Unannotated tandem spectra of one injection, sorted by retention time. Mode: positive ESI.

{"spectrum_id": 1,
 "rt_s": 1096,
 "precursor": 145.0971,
 "peaks": {"112.0213": 18, "113.0290": 100, "114.0319": 8, "115.9920": 8, "126.0290": 10}}

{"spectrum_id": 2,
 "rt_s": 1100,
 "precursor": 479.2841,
 "peaks": {"251.1380": 100, "252.1376": 16, "292.1634": 18}}

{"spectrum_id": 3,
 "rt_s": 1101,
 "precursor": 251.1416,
 "peaks": {"101.0524": 35, "108.0379": 28, "113.0131": 30, "131.0159": 35, "133.0345": 18, "144.0757": 35, "251.1384": 100}}

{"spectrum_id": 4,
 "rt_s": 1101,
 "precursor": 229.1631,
 "peaks": {"100.0726": 28, "103.0685": 19, "110.0586": 8, "116.0511": 4, "128.0675": 25, "145.0961": 100, "146.0845": 53}}

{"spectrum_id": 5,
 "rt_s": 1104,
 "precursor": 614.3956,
 "peaks": {"339.2693": 8, "351.2590": 10, "352.2617": 8, "357.2775": 100, "358.2955": 9, "359.2723": 12, "369.2674": 8, "375.2890": 9, "416.3133": 9, "482.3609": 8}}

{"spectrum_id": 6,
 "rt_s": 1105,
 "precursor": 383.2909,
 "peaks": {"98.0914": 10, "99.0959": 5, "280.2612": 8, "308.2577": 5, "380.3253": 12, "381.3334": 100}}

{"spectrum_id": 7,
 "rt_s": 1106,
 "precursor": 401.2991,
 "peaks": {"280.2616": 84, "281.2659": 11, "308.2564": 100, "309.2590": 25, "310.2707": 5, "326.2669": 5}}

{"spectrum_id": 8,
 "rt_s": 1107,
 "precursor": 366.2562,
 "peaks": {"116.0551": 2, "139.1066": 2, "248.1967": 2, "318.2366": 2, "332.2900": 7, "348.2525": 24, "349.1352": 2, "349.2592": 10, "364.2699": 2, "366.2603": 100}}

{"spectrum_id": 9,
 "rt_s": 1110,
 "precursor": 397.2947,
 "peaks": {"97.0602": 14, "105.0632": 12, "152.0159": 12, "296.0536": 92, "311.2362": 13, "324.2591": 21, "380.2314": 14, "381.3227": 13, "395.2531": 100, "397.2933": 78}}

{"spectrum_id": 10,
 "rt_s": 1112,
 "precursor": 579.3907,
 "peaks": {"133.1041": 33, "317.1362": 37, "381.3068": 100, "382.3025": 50, "399.3351": 60, "400.3348": 32, "417.3156": 92, "561.2566": 33, "563.3151": 36, "577.2444": 32}}

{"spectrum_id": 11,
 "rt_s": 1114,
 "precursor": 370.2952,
 "peaks": {"102.0510": 66, "130.0453": 40, "308.2571": 37, "315.1947": 32, "322.1635": 35, "332.2959": 42, "333.2823": 31, "352.2689": 39, "353.2819": 29, "370.2918": 100}}

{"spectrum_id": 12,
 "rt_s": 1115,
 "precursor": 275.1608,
 "peaks": {"91.0463": 16, "102.0883": 79, "105.0326": 13, "107.0665": 26, "111.0551": 24, "118.0785": 21, "146.0908": 30, "266.0970": 21, "273.1638": 18, "273.3004": 100}}

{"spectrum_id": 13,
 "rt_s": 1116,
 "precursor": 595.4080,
 "peaks": {"109.0998": 13, "351.2272": 100, "352.2270": 52, "381.2986": 12, "382.3003": 11, "383.3231": 11, "399.3234": 33, "400.3271": 23, "416.3022": 12, "464.3125": 12}}

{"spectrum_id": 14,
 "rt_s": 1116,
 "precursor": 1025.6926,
 "peaks": {"323.2313": 31, "341.2426": 29, "436.3187": 19, "437.3070": 12, "441.2709": 8, "454.3283": 26, "455.3294": 12, "567.4124": 12, "572.3644": 10, "1025.6844": 100}}

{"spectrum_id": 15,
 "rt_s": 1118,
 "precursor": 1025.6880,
 "peaks": {"323.2292": 31, "341.2453": 22, "342.2437": 11, "436.3159": 19, "437.3123": 12, "441.2679": 11, "454.3287": 25, "567.4010": 13, "572.3632": 11, "1025.6837": 100}}

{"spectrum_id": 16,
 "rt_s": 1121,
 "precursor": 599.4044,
 "peaks": {"109.1035": 15, "272.2867": 15, "337.2168": 77, "338.2067": 27, "353.2620": 19, "355.2218": 100, "381.3113": 27, "399.3199": 26, "400.3338": 19, "468.3095": 22}}

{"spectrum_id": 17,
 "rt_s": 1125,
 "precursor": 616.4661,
 "peaks": {"115.0710": 31, "117.0825": 68, "291.2035": 33, "293.2117": 31, "349.2542": 30, "408.0266": 18, "425.3157": 29, "468.3161": 28, "599.4448": 100, "600.4194": 19}}

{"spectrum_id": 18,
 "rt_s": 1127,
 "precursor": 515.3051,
 "peaks": {"102.0939": 31, "118.0827": 30, "275.1580": 100, "276.1637": 16, "279.2141": 9, "342.3118": 14, "370.2888": 10, "441.2563": 14, "454.3233": 12, "515.3017": 10}}

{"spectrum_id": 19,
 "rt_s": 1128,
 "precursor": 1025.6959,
 "peaks": {"323.2295": 30, "324.2386": 12, "341.2425": 15, "436.3193": 17, "441.2690": 7, "454.3228": 27, "455.3332": 12, "567.4058": 8, "572.3589": 8, "1025.6809": 100}}

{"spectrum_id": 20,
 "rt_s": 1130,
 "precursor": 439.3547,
 "peaks": {"97.0132": 35, "105.0645": 32, "168.0639": 29, "351.1278": 33, "368.0141": 29, "378.2646": 88, "381.2507": 30, "397.2214": 31, "421.2622": 32, "437.2785": 100}}

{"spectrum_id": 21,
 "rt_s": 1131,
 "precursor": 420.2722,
 "peaks": {"101.1079": 4, "120.0747": 4, "260.0780": 3, "279.1896": 3, "295.2432": 4, "324.1535": 3, "327.1517": 3, "350.1723": 5, "401.1877": 3, "420.2715": 100}}

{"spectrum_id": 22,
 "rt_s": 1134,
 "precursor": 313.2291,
 "peaks": {"106.0600": 6, "117.0476": 6, "146.0638": 6, "278.1867": 15, "279.1854": 8, "284.1922": 14, "295.2199": 23, "296.2952": 69, "297.2836": 11, "313.2267": 100}}

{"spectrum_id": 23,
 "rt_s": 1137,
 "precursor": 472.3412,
 "peaks": {"145.0824": 18, "313.0888": 12, "341.2463": 71, "370.1231": 13, "377.6553": 13, "378.2921": 19, "388.1597": 100, "393.3077": 14, "436.3309": 24, "437.3312": 18}}

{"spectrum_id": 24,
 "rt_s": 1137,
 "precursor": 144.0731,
 "peaks": {"112.0186": 27, "112.9477": 7, "113.0307": 100, "113.1020": 14, "126.0433": 41}}

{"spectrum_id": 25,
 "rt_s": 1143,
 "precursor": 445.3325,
 "peaks": {"112.0685": 34, "283.1138": 43, "301.1131": 29, "370.2643": 30, "376.2401": 28, "409.2649": 78, "425.3365": 100, "426.3234": 29, "427.3099": 29, "443.3201": 31}}

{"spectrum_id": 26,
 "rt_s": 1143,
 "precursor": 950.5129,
 "peaks": {"323.1465": 11, "341.2465": 20, "342.2426": 10, "448.3197": 15, "451.3340": 7, "472.3247": 100, "473.3177": 23, "481.3048": 11, "494.3233": 16, "510.2844": 9}}

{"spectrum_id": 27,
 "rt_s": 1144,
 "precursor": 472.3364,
 "peaks": {"129.0673": 9, "296.2227": 15, "313.2470": 23, "323.2318": 35, "324.2337": 8, "341.2427": 100, "342.2451": 18, "437.2961": 9}}

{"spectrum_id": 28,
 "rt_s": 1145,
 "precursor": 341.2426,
 "peaks": {"95.0786": 29, "107.0777": 16, "124.0272": 14, "124.1181": 24, "290.2029": 23, "301.0316": 18, "308.2295": 100, "322.0510": 15, "324.1612": 16, "326.2888": 23}}

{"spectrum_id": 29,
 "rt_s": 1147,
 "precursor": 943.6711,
 "peaks": {"341.2366": 41, "342.2509": 31, "343.2568": 11, "381.2286": 16, "472.3289": 100, "473.3345": 85, "474.3294": 61, "495.3201": 19, "496.3298": 11, "532.2638": 9}}

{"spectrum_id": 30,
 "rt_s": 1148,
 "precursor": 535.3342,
 "peaks": {"105.0683": 100, "106.0872": 9, "116.0748": 5, "133.0820": 14, "269.1575": 20, "309.1958": 6, "337.1478": 6, "383.3143": 6, "502.3523": 6, "518.2973": 6}}

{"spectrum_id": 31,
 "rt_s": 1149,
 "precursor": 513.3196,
 "peaks": {"103.0520": 5, "105.0670": 100, "106.0865": 6, "121.0646": 7, "269.1522": 14, "283.1778": 8, "313.1782": 5, "342.3167": 5, "365.2416": 7, "511.3075": 11}}

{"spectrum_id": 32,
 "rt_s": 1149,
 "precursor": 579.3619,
 "peaks": {"105.0724": 71, "113.0538": 20, "115.0501": 29, "494.2978": 85, "516.3064": 100, "517.3146": 48, "519.8193": 22, "563.2659": 21, "577.2269": 20, "579.3636": 27}}

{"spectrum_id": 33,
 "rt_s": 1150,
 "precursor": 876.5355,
 "peaks": {"105.0678": 100, "299.2380": 34, "381.2270": 41, "406.2510": 29, "494.3368": 98, "532.2773": 36, "535.2856": 63, "536.3401": 38, "860.5266": 67, "861.5184": 78}}

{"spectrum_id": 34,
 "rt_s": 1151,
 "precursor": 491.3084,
 "peaks": {"103.0536": 5, "105.0695": 100, "133.0862": 8, "313.1678": 7, "354.2188": 6, "381.2309": 38, "489.2100": 5}}

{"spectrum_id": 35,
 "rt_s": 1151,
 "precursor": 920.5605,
 "peaks": {"105.0735": 29, "381.2330": 44, "450.3294": 48, "451.3111": 51, "452.3033": 100, "453.2913": 57, "494.3182": 97, "495.3101": 27, "496.3106": 32, "905.5122": 26}}

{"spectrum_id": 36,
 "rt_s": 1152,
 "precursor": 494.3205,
 "peaks": {"105.0693": 4, "324.1600": 2, "353.2468": 2, "363.2175": 3, "381.2350": 17, "382.2325": 5, "443.3115": 2, "491.3197": 2, "492.1493": 2, "494.3186": 100}}

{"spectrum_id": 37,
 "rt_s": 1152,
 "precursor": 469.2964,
 "peaks": {"105.0675": 39, "296.2257": 13, "313.2457": 35, "323.2294": 28, "341.2430": 100, "437.3034": 10}}

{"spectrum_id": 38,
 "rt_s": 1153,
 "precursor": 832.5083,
 "peaks": {"105.0671": 65, "313.1784": 8, "342.2281": 8, "381.2445": 11, "472.3303": 11, "494.3232": 8, "815.4679": 17, "816.4869": 12, "817.4811": 17, "832.5098": 100}}

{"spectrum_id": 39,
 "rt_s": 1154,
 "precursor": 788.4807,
 "peaks": {"105.0689": 48, "106.0718": 8, "121.0707": 2, "269.1509": 10, "316.1599": 3, "494.3120": 3, "771.4491": 23, "772.4519": 13, "773.4874": 3, "788.4797": 100}}

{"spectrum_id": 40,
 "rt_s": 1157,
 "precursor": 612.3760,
 "peaks": {"103.0523": 13, "105.0672": 100, "106.0684": 11, "269.1521": 19, "295.1668": 14, "313.1785": 18, "491.2835": 27, "595.3426": 75, "596.3459": 39, "612.3701": 44}}

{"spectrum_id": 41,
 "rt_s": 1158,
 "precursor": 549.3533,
 "peaks": {"99.0366": 13, "319.1708": 15, "321.2473": 22, "339.2686": 18, "341.2779": 12, "396.2874": 100, "397.2942": 18, "471.3195": 66, "472.3157": 19, "531.3271": 12}}

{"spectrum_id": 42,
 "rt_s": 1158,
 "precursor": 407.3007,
 "peaks": {"109.0984": 62, "118.0648": 51, "130.0573": 100, "272.0650": 51, "317.2222": 50, "355.2841": 88, "356.2941": 51, "362.3361": 50, "373.2606": 52, "391.2233": 50}}

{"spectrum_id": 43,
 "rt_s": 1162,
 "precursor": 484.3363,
 "peaks": {"105.0715": 21, "106.0663": 21, "109.0965": 37, "130.0550": 20, "319.1975": 19, "325.2561": 33, "353.2450": 100, "354.2501": 40, "400.2292": 20, "482.2860": 46}}

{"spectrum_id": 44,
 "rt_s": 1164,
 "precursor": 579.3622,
 "peaks": {"91.0486": 9, "105.0699": 100, "121.0605": 36, "269.1587": 14, "270.1496": 10, "359.2022": 12, "429.3078": 10, "437.1876": 9, "497.5363": 12, "545.3939": 11}}

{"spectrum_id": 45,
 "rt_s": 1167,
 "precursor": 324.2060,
 "peaks": {"109.0798": 11, "110.0814": 10, "111.0872": 10, "115.0549": 6, "117.0654": 30, "138.0791": 24, "139.0870": 15, "144.0825": 22, "181.1266": 6, "324.2072": 100}}

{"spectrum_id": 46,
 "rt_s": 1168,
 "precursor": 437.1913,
 "peaks": {"105.0695": 8, "147.0784": 4, "272.1029": 5, "365.2983": 6, "404.0930": 4, "408.1113": 4, "418.2094": 4, "419.1624": 6, "420.2529": 4, "437.1904": 100}}

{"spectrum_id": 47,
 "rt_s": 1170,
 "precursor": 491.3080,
 "peaks": {"91.0525": 14, "103.0522": 21, "105.0667": 100, "106.0691": 5, "121.0630": 10, "131.0762": 8, "133.0830": 5, "269.1553": 4, "270.1577": 6, "351.1909": 4}}

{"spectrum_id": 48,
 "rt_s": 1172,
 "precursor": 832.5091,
 "peaks": {"105.0656": 52, "106.0733": 8, "121.0635": 29, "122.0672": 5, "131.0836": 5, "133.0848": 8, "397.2343": 4, "815.4710": 15, "816.4874": 36, "832.5034": 100}}

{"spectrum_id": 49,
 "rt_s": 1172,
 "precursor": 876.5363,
 "peaks": {"103.0531": 17, "105.0662": 100, "106.0679": 30, "121.0656": 30, "311.1964": 20, "432.2678": 18, "494.3128": 26, "860.4946": 38, "861.5046": 49, "876.5275": 27}}

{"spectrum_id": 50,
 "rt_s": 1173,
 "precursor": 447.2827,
 "peaks": {"103.0526": 13, "105.0685": 100, "106.0798": 6, "117.0668": 5, "121.0692": 8, "359.1230": 5, "372.2206": 6, "410.3279": 9, "428.3336": 6, "445.2665": 6}}

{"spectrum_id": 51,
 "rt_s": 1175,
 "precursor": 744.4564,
 "peaks": {"103.0513": 2, "105.0696": 26, "121.0634": 10, "269.1546": 3, "313.1833": 3, "623.3594": 3, "727.4247": 32, "728.4291": 14, "729.4348": 4, "744.4501": 100}}

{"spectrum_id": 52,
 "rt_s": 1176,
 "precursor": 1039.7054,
 "peaks": {"337.2489": 35, "355.2641": 14, "357.3066": 14, "450.3345": 15, "451.3189": 15, "468.3466": 30, "572.3602": 15, "581.4277": 12, "663.3483": 17, "1039.6942": 100}}

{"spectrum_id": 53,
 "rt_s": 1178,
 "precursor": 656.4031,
 "peaks": {"105.0682": 33, "121.0638": 17, "269.1526": 9, "299.2575": 76, "300.2605": 12, "317.2683": 100, "318.2719": 19, "639.3723": 47, "640.3757": 25, "656.4021": 53}}

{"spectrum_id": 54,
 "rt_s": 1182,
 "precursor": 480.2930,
 "peaks": {"105.0690": 91, "106.0703": 10, "107.0619": 7, "121.0671": 16, "269.1526": 11, "315.1746": 11, "359.2087": 100, "360.2079": 19, "463.2689": 47, "464.2687": 6}}

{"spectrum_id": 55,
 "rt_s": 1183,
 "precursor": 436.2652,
 "peaks": {"105.0693": 68, "106.0803": 8, "121.0705": 9, "133.0799": 8, "269.1464": 7, "315.1787": 100, "316.1808": 17, "370.2804": 9, "419.2418": 25, "434.3389": 8}}

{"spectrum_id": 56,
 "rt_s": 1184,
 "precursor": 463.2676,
 "peaks": {"109.1207": 31, "112.0678": 29, "120.0739": 78, "293.2072": 31, "353.2458": 34, "419.2062": 100, "427.3097": 33, "429.2435": 32, "461.1576": 59, "461.3589": 32}}

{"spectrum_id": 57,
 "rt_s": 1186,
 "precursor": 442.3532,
 "peaks": {"299.2648": 55, "300.2651": 31, "301.2614": 29, "317.2823": 21, "369.2913": 18, "381.2963": 16, "406.3324": 100, "408.3120": 21, "426.3254": 21, "440.3474": 18}}

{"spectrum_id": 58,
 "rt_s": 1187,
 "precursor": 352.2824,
 "peaks": {"116.0677": 70, "124.0520": 31, "135.1151": 27, "279.0608": 26, "291.0474": 27, "307.2456": 27, "324.2256": 28, "350.1659": 64, "350.2783": 28, "352.2858": 100}}

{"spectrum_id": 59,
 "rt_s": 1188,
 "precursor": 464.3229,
 "peaks": {"105.0648": 16, "107.0801": 16, "121.0913": 24, "132.0848": 15, "133.1039": 15, "296.1099": 15, "379.2735": 15, "395.2911": 41, "414.3334": 16, "464.3228": 100}}

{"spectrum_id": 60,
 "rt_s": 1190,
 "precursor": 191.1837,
 "peaks": {"91.0509": 72, "92.0498": 21, "93.0634": 24, "103.0506": 50, "105.0692": 100, "119.0705": 25, "135.1129": 38, "142.0729": 30, "149.1277": 22, "164.1244": 20}}

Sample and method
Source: Bacillus
Instrument: micrOTOF-Q II
Insecticidal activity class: C
Setting: marine, Antarctica
Extract: ethyl acetate
Material: bacterial culture extract
Method: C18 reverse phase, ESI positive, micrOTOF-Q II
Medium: A1 liquid medium
Study: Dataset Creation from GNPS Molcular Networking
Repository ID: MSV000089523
